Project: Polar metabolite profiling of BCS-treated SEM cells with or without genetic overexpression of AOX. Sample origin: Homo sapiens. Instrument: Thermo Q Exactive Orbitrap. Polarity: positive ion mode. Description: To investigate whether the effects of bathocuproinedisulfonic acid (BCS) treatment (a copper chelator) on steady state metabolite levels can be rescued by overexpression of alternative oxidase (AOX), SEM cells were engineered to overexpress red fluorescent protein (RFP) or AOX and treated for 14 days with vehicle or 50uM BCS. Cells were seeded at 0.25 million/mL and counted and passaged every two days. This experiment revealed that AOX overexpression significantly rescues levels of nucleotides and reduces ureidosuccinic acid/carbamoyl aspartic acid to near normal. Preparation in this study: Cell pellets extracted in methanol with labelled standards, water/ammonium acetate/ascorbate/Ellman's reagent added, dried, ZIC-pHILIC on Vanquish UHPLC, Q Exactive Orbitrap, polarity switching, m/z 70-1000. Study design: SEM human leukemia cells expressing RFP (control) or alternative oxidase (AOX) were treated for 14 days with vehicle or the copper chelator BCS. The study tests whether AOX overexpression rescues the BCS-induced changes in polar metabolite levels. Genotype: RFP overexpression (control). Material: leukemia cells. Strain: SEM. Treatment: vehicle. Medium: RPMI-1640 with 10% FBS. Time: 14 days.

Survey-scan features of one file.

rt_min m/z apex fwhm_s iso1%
5.77 346.977 1.3e5 75 -
5.77 132.097 1.2e5 18 -
5.77 368.999 8.3e4 13 -
5.77 165.995 7.4e4 18 -
5.77 697.014 6.3e4 16 -
5.77 492.984 4.9e4 10 -
5.77 188.091 4.7e4 21 -
5.77 123.013 4.3e4 79 -
5.77 132.109 4.3e4 15 -
5.77 132.142 4.0e4 12 -
5.77 482.403 4.0e4 12 -
5.79 209.092 2.4e5 15 -
5.79 271.038 2.1e5 10 -
5.79 150.000 1.4e5 78 -
5.79 289.136 9.0e4 13 -
5.79 201.052 8.0e4 10 -
5.79 191.027 6.5e4 15 -
5.79 136.076 6.1e4 69 -
5.79 363.026 5.7e4 7 -
5.79 252.188 5.4e4 12 -
5.79 164.055 5.0e4 15 -
5.79 213.148 4.8e4 15 -
5.79 293.174 4.4e4 15 -
5.79 338.018 4.3e4 44 -
5.79 172.141 3.9e4 13 -
5.82 215.055 4.1e5 15 -
5.82 287.086 1.9e5 18 -
5.82 163.071 1.0e5 22 -
5.82 192.065 8.7e4 13 -
5.82 90.547 8.3e4 10 -
5.82 786.592 7.8e4 38 -
5.82 208.169 6.3e4 56 -
5.82 403.303 5.9e4 76 -
5.82 448.231 5.8e4 10 -
5.82 681.476 5.8e4 31 -
5.82 502.243 5.7e4 19 -
5.82 691.989 5.5e4 15 -
5.82 123.100 5.0e4 29 -
5.82 261.242 5.0e4 31 -
5.82 304.247 4.9e4 104 -
